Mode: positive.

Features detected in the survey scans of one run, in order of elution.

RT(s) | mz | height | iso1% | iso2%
315 | 143.963 | 1.2e1 | - | -
315 | 100.516 | 9.2e0 | - | -
316 | 149.027 | 1.5e1 | - | -
317 | 495.325 | 3.2e1 | - | -
317 | 1530.321 | 2.9e1 | 138 | -
317 | 469.054 | 2.0e1 | - | -
317 | 1080.812 | 5.1e0 | - | -
318 | 593.060 | 2.2e1 | - | -
318 | 142.974 | 7.7e0 | - | -
318 | 844.154 | 6.2e0 | - | -
318 | 633.085 | 2.8e1 | - | -
318 | 1286.261 | 9.1e0 | - | -
318 | 1070.169 | 8.1e0 | - | -
319 | 766.301 | 8.1e0 | - | -
320 | 845.213 | 4.5e1 | - | -
320 | 184.981 | 1.4e1 | - | -
320 | 133.103 | 4.1e1 | - | -
320 | 393.193 | 3.2e1 | - | -
320 | 654.247 | 9.1e0 | - | -
321 | 158.002 | 1.3e1 | - | -
321 | 802.247 | 9.1e0 | - | -
322 | 149.135 | 1.5e1 | - | -
322 | 890.246 | 6.4e0 | - | -
322 | 521.244 | 2.0e1 | - | -
322 | 139.998 | 1.7e1 | - | -
322 | 783.388 | 1.5e1 | - | -
325 | 186.958 | 3.9e1 | - | -
325 | 115.968 | 1.7e1 | - | -
326 | 142.967 | 5.1e0 | - | -
327 | 659.209 | 4.7e1 | - | -
327 | 661.194 | 6.1e0 | - | -
328 | 110.020 | 2.1e1 | - | -
328 | 182.988 | 1.7e1 | - | -
328 | 171.994 | 1.7e1 | - | -
328 | 187.957 | 8.1e0 | - | -
328 | 130.968 | 4.8e1 | - | -
329 | 186.963 | 4.6e1 | - | -
329 | 100.509 | 1.5e1 | - | -
329 | 483.151 | 5.1e0 | - | -
329 | 111.524 | 8.1e0 | - | -
330 | 655.163 | 1.3e1 | - | -
330 | 115.971 | 1.1e1 | - | -
330 | 772.221 | 1.7e1 | - | -
330 | 845.193 | 1.2e1 | - | -
331 | 830.230 | 1.6e1 | - | -
331 | 117.934 | 8.1e0 | - | -
331 | 714.212 | 2.5e1 | - | -
332 | 755.262 | 4.1e1 | - | -
333 | 716.216 | 1.3e1 | - | -
333 | 186.959 | 3.9e1 | - | -
333 | 835.281 | 3.0e1 | - | -
333 | 317.255 | 3.0e1 | - | -
333 | 761.221 | 2.4e1 | - | -
333 | 130.008 | 7.4e0 | - | -
334 | 557.177 | 4.5e1 | - | -
334 | 802.240 | 3.4e1 | - | -
334 | 433.245 | 2.8e1 | - | -
334 | 112.018 | 2.6e1 | - | -
335 | 271.196 | 2.1e1 | - | -
335 | 111.988 | 2.0e1 | - | -
335 | 182.987 | 1.8e1 | - | -
336 | 201.014 | 8.1e0 | - | -
336 | 102.094 | 8.1e0 | - | -
337 | 760.242 | 6.1e0 | - | -
337 | 115.969 | 1.5e1 | - | -
337 | 117.959 | 1.3e1 | - | -
338 | 169.981 | 1.8e1 | - | -
338 | 114.978 | 6.1e0 | - | -
338 | 662.173 | 6.1e0 | - | -
339 | 563.290 | 2.4e1 | - | -
339 | 145.933 | 1.3e1 | - | -
339 | 182.996 | 1.1e1 | - | -
340 | 110.018 | 2.0e1 | - | -
340 | 159.957 | 5.6e0 | - | -
341 | 515.238 | 9.1e0 | - | -
341 | 568.183 | 2.2e1 | - | -
341 | 102.090 | 8.3e0 | - | -
342 | 112.017 | 2.7e1 | - | -
342 | 741.223 | 2.4e1 | - | -
342 | 111.989 | 1.8e1 | - | -
342 | 140.999 | 8.0e0 | - | -
343 | 130.011 | 9.1e0 | - | -
343 | 113.022 | 4.5e0 | - | -
344 | 493.141 | 2.8e1 | 14 | -
344 | 111.983 | 2.1e1 | - | -
344 | 154.994 | 2.0e1 | - | -
344 | 458.745 | 1.2e1 | - | -
344 | 143.957 | 1.2e1 | - | -
344 | 392.268 | 8.0e0 | - | -
345 | 112.961 | 1.3e1 | - | -
345 | 149.957 | 7.1e0 | - | -
346 | 331.086 | 4.3e1 | - | -
346 | 182.976 | 1.5e1 | - | -
346 | 184.980 | 1.5e1 | - | -
346 | 111.522 | 7.1e0 | - | -
347 | 666.225 | 1.6e1 | - | -
347 | 115.967 | 1.5e1 | - | -
348 | 659.190 | 1.1e1 | - | -
349 | 186.961 | 4.7e1 | - | -
349 | 159.975 | 1.3e1 | - | -
350 | 407.169 | 1.7e1 | - | -
350 | 754.265 | 1.6e1 | - | -
351 | 227.026 | 3.3e1 | - | -
353 | 111.516 | 8.1e0 | - | -
353 | 121.031 | 3.2e1 | - | -
354 | 775.218 | 2.0e1 | - | -
354 | 497.241 | 1.3e1 | - | -
354 | 149.954 | 8.1e0 | - | -
354 | 110.022 | 1.7e1 | - | -
355 | 689.224 | 2.4e1 | - | -
355 | 114.974 | 9.1e0 | - | -
356 | 358.142 | 2.9e1 | - | -
356 | 341.147 | 2.3e1 | - | -
356 | 340.139 | 1.3e1 | - | -
356 | 1466.684 | 7.0e0 | - | -
357 | 102.021 | 1.2e1 | - | -
357 | 1429.396 | 9.1e0 | - | -
358 | 156.971 | 1.9e1 | - | -
358 | 112.967 | 9.1e0 | - | -
358 | 115.966 | 1.2e1 | - | -
358 | 100.016 | 4.1e0 | - | -
359 | 285.170 | 8.1e0 | - | -
360 | 143.964 | 1.2e1 | - | -
361 | 186.963 | 4.5e1 | - | -
361 | 184.984 | 8.1e0 | - | -
361 | 169.985 | 2.0e1 | - | -
361 | 241.886 | 1.7e1 | - | -
362 | 113.015 | 8.1e0 | - | -
363 | 130.010 | 1.3e1 | - | -
363 | 719.225 | 1.3e1 | - | -
363 | 775.216 | 3.4e1 | - | -
364 | 154.995 | 2.1e1 | - | -
364 | 115.966 | 1.4e1 | - | -
364 | 112.521 | 6.1e0 | - | -
364 | 674.233 | 4.4e0 | - | -
365 | 777.248 | 1.1e1 | - | -
365 | 169.981 | 2.2e1 | - | -
366 | 331.091 | 3.0e1 | - | -
367 | 100.510 | 1.7e1 | - | -
367 | 629.141 | 3.1e1 | - | -
367 | 114.971 | 1.3e1 | - | -
367 | 630.164 | 9.1e0 | - | -
368 | 186.959 | 4.6e1 | - | -
369 | 111.986 | 1.9e1 | - | -
369 | 797.292 | 7.1e0 | - | -
370 | 154.997 | 2.4e1 | - | -
370 | 102.092 | 7.1e0 | - | -
372 | 159.971 | 1.7e1 | - | -
372 | 145.940 | 1.6e1 | - | -
373 | 111.520 | 9.3e0 | - | -
374 | 114.973 | 1.1e1 | - | -
374 | 110.017 | 1.9e1 | - | -
374 | 117.944 | 1.2e1 | - | -
375 | 109.023 | 5.1e0 | - | -
375 | 110.021 | 2.1e1 | - | -
376 | 331.091 | 2.1e1 | - | -
376 | 111.986 | 1.9e1 | - | -
376 | 145.932 | 1.2e1 | - | -
376 | 112.018 | 3.8e1 | - | -
376 | 331.083 | 2.5e1 | - | -
376 | 241.894 | 1.0e1 | - | -
376 | 142.962 | 6.2e0 | - | -
377 | 100.011 | 6.1e0 | - | -
377 | 690.216 | 2.8e1 | - | -
377 | 329.075 | 5.1e0 | - | -
378 | 161.133 | 2.1e1 | - | -
379 | 179.151 | 3.1e1 | - | -
380 | 481.327 | 3.9e1 | - | -
380 | 457.114 | 2.4e1 | - | -
381 | 184.980 | 1.2e1 | - | -
381 | 112.962 | 1.2e1 | - | -
381 | 715.299 | 9.1e0 | - | -
382 | 833.164 | 2.4e1 | 61 | -
382 | 102.015 | 6.7e0 | - | -
383 | 177.057 | 3.9e1 | - | -
383 | 100.510 | 1.8e1 | - | -
383 | 418.590 | 1.1e1 | - | -
383 | 806.202 | 3.5e1 | 74 | -
383 | 825.324 | 1.0e1 | - | -
383 | 573.177 | 1.0e1 | - | -
384 | 177.059 | 3.3e1 | - | -
384 | 255.217 | 2.9e1 | - | -
384 | 102.097 | 8.1e0 | - | -
385 | 760.233 | 1.8e1 | - | -
385 | 149.136 | 1.1e1 | - | -
386 | 156.976 | 1.2e1 | - | -
387 | 729.212 | 2.4e1 | - | -
387 | 117.958 | 1.6e1 | - | -
387 | 112.958 | 9.9e0 | - | -
387 | 743.177 | 7.1e0 | - | -
389 | 154.995 | 2.0e1 | - | -
389 | 670.236 | 5.1e0 | - | -
389 | 705.246 | 5.1e0 | - | -
390 | 165.991 | 8.1e0 | - | -
390 | 149.956 | 7.1e0 | - | -
390 | 131.973 | 7.1e0 | - | -
390 | 275.895 | 6.1e0 | - | -
391 | 139.989 | 1.7e1 | - | -
392 | 100.512 | 1.9e1 | - | -
392 | 117.936 | 1.0e1 | - | -
392 | 171.999 | 1.7e1 | - | -
393 | 145.930 | 1.3e1 | - | -
394 | 110.020 | 2.1e1 | - | -
394 | 115.967 | 2.0e1 | - | -
394 | 143.964 | 1.3e1 | - | -
394 | 139.994 | 1.1e1 | - | -
394 | 113.017 | 6.1e0 | - | -
395 | 549.305 | 3.8e1 | - | -
396 | 186.961 | 4.8e1 | - | -
396 | 143.958 | 1.3e1 | - | -
396 | 142.963 | 8.1e0 | - | -
396 | 729.363 | 1.7e1 | - | -
396 | 111.524 | 1.1e1 | - | -
396 | 102.092 | 1.1e1 | - | -
396 | 100.016 | 5.1e0 | - | -
398 | 549.315 | 3.3e1 | - | -
398 | 115.964 | 2.2e1 | - | -
398 | 169.980 | 1.9e1 | - | -
398 | 158.005 | 1.6e1 | - | -
399 | 159.970 | 1.6e1 | - | -
399 | 101.506 | 5.1e0 | - | -
400 | 110.018 | 1.9e1 | - | -
400 | 303.880 | 1.2e1 | - | -
402 | 111.988 | 2.3e1 | - | -
403 | 110.022 | 2.5e1 | - | -
403 | 182.985 | 1.8e1 | - | -
403 | 171.990 | 1.7e1 | - | -
403 | 557.167 | 1.7e1 | - | -
403 | 761.242 | 5.1e0 | - | -
404 | 111.518 | 1.2e1 | - | -
404 | 112.519 | 7.3e0 | - | -
404 | 209.140 | 5.1e0 | - | -
405 | 158.008 | 1.5e1 | - | -
405 | 907.234 | 4.1e0 | - | -
405 | 761.242 | 5.1e0 | - | -
406 | 821.266 | 1.4e1 | - | -
406 | 114.977 | 9.6e0 | - | -
408 | 154.994 | 2.2e1 | - | -
408 | 117.935 | 8.1e0 | - | -
408 | 159.972 | 1.6e1 | - | -
410 | 169.979 | 1.6e1 | - | -
410 | 878.291 | 7.1e0 | - | -
411 | 139.990 | 1.3e1 | - | -
412 | 110.517 | 6.0e0 | - | -
413 | 140.995 | 7.8e0 | - | -
413 | 117.937 | 6.1e0 | - | -
415 | 182.991 | 1.6e1 | - | -
415 | 102.094 | 7.1e0 | - | -
416 | 114.974 | 1.1e1 | - | -
416 | 111.526 | 9.1e0 | - | -
416 | 599.184 | 9.1e0 | - | -
416 | 154.962 | 4.1e0 | - | -
416 | 159.970 | 1.4e1 | - | -
417 | 139.988 | 2.4e1 | - | -
417 | 241.890 | 1.7e1 | - | -
417 | 126.962 | 1.0e1 | - | -
417 | 185.992 | 8.1e0 | - | -
417 | 113.015 | 7.1e0 | - | -
419 | 242.892 | 6.1e0 | - | -
419 | 111.984 | 3.1e1 | - | -
419 | 142.991 | 7.6e0 | - | -
421 | 154.995 | 2.3e1 | - | -
421 | 100.513 | 1.4e1 | - | -
421 | 204.967 | 6.1e0 | - | -
421 | 117.967 | 8.1e0 | - | -
422 | 110.020 | 2.5e1 | - | -
422 | 112.953 | 9.3e0 | - | -
422 | 139.983 | 2.0e1 | - | -
422 | 187.963 | 5.6e0 | - | -
423 | 600.306 | 1.4e1 | - | -
423 | 821.292 | 5.8e0 | - | -
423 | 258.890 | 2.2e1 | - | -
423 | 330.075 | 1.6e1 | - | -
423 | 430.003 | 1.3e1 | - | -
424 | 111.524 | 1.5e1 | - | -
424 | 130.008 | 8.1e0 | - | -
424 | 140.992 | 6.1e0 | - | -
424 | 100.510 | 2.0e1 | - | -
425 | 333.097 | 1.1e1 | - | -
425 | 317.249 | 4.1e0 | - | -
426 | 126.960 | 9.1e0 | - | -
427 | 257.197 | 2.9e1 | - | -
427 | 387.139 | 2.1e1 | - | -
427 | 908.290 | 1.0e1 | - | -
427 | 1091.501 | 1.2e1 | - | -
427 | 223.139 | 8.6e0 | - | -
427 | 693.385 | 7.5e0 | - | -
428 | 167.146 | 1.8e1 | - | -
428 | 559.274 | 1.4e1 | - | -
428 | 239.186 | 1.1e1 | - | -
428 | 109.100 | 6.1e0 | - | -
428 | 176.976 | 5.1e0 | - | -
428 | 159.119 | 2.6e1 | - | -
428 | 177.131 | 2.3e1 | - | -
428 | 135.119 | 1.4e1 | - | -
428 | 621.442 | 1.1e1 | - | -
429 | 367.190 | 3.0e1 | - | -
429 | 133.103 | 2.1e1 | - | -
429 | 213.153 | 2.1e1 | - | -
429 | 680.423 | 1.1e1 | - | -
429 | 186.959 | 3.9e1 | - | -
430 | 360.282 | 3.6e1 | - | -
430 | 129.069 | 6.1e0 | - | -
431 | 297.226 | 1.3e1 | - | -
431 | 201.013 | 7.1e0 | - | -
431 | 102.016 | 7.1e0 | - | -
432 | 154.997 | 1.9e1 | - | -
432 | 145.941 | 1.4e1 | - | -
432 | 661.294 | 2.9e1 | 39 | -
432 | 616.282 | 1.2e1 | - | -
432 | 241.885 | 1.1e1 | - | -
433 | 211.136 | 9.1e0 | - | -
433 | 112.967 | 7.2e0 | - | -
434 | 111.517 | 7.4e0 | - | -
435 | 303.892 | 1.0e1 | - | -
435 | 153.997 | 4.1e0 | - | -
436 | 156.981 | 1.5e1 | - | -
436 | 100.509 | 1.8e1 | - | -
436 | 124.960 | 6.1e0 | - | -
437 | 113.015 | 8.1e0 | - | -
437 | 126.958 | 8.1e0 | - | -
438 | 154.994 | 2.8e1 | - | -
438 | 201.005 | 9.1e0 | - | -
439 | 111.518 | 1.0e1 | - | -
439 | 182.988 | 2.2e1 | - | -
440 | 110.020 | 2.7e1 | - | -
440 | 184.984 | 1.6e1 | - | -
440 | 112.520 | 1.2e1 | - | -
440 | 102.092 | 7.1e0 | - | -
440 | 131.976 | 5.1e0 | - | -
441 | 115.967 | 2.3e1 | - | -
441 | 236.936 | 7.1e0 | - | -
442 | 117.964 | 1.0e1 | - | -
443 | 111.525 | 1.3e1 | - | -
443 | 242.888 | 4.5e0 | - | -
444 | 160.966 | 4.1e0 | - | -
445 | 112.018 | 4.5e1 | - | -
445 | 258.887 | 1.0e1 | - | -
445 | 125.967 | 5.1e0 | - | -
446 | 169.983 | 2.1e1 | - | -
446 | 182.979 | 2.0e1 | - | -
446 | 117.933 | 8.1e0 | - | -
448 | 130.009 | 1.2e1 | - | -
448 | 297.086 | 4.1e0 | - | -
448 | 154.994 | 2.6e1 | - | -
449 | 140.958 | 9.1e0 | - | -
449 | 165.129 | 4.2e1 | - | -
450 | 147.118 | 3.7e1 | - | -
450 | 323.089 | 3.3e1 | - | -
450 | 156.974 | 1.7e1 | - | -
450 | 169.978 | 2.5e1 | - | -
450 | 283.068 | 1.4e1 | - | -
450 | 211.128 | 1.1e1 | - | -
451 | 139.995 | 1.7e1 | - | -
451 | 114.974 | 7.1e0 | - | -
451 | 145.960 | 9.1e0 | - | -
452 | 386.173 | 2.8e1 | - | -
452 | 130.015 | 9.1e0 | - | -
453 | 213.152 | 3.9e1 | - | -
453 | 612.305 | 3.7e1 | - | -
453 | 666.203 | 6.1e0 | - | -
453 | 354.249 | 4.5e1 | - | -
453 | 267.068 | 3.8e1 | - | -
453 | 712.407 | 2.4e1 | - | -
453 | 683.471 | 2.0e1 | - | -
453 | 171.103 | 1.7e1 | - | -
453 | 489.364 | 1.6e1 | - | -
453 | 614.314 | 9.1e0 | - | -
453 | 1044.624 | 6.1e0 | - | -
454 | 177.133 | 4.6e1 | - | -
454 | 389.173 | 3.0e1 | - | -
454 | 683.483 | 2.8e1 | - | -
454 | 720.420 | 2.5e1 | - | -
454 | 154.997 | 1.9e1 | - | -
454 | 171.108 | 1.4e1 | - | -
454 | 283.254 | 6.1e0 | - | -
454 | 224.000 | 4.9e0 | - | -
454 | 362.298 | 3.3e1 | - | -
454 | 615.303 | 1.7e1 | - | -
454 | 259.208 | 1.3e1 | - | -
455 | 712.416 | 2.3e1 | - | -
455 | 169.981 | 1.6e1 | - | -
455 | 696.384 | 1.3e1 | - | -
455 | 779.302 | 8.1e0 | - | -
455 | 325.106 | 8.1e0 | - | -
455 | 123.114 | 7.7e0 | - | -
456 | 393.149 | 1.0e1 | - | -
456 | 507.383 | 2.7e1 | - | -
456 | 115.968 | 1.8e1 | - | -
456 | 171.990 | 1.2e1 | - | -
457 | 156.973 | 1.2e1 | - | -
457 | 140.997 | 1.0e1 | - | -
457 | 102.095 | 5.1e0 | - | -
458 | 182.985 | 1.8e1 | - | -
458 | 171.999 | 1.3e1 | - | -
458 | 105.071 | 1.9e1 | - | -
458 | 604.326 | 1.4e1 | - | -
458 | 115.076 | 1.1e1 | - | -
458 | 109.104 | 5.1e0 | - | -
459 | 135.118 | 3.4e1 | - | -
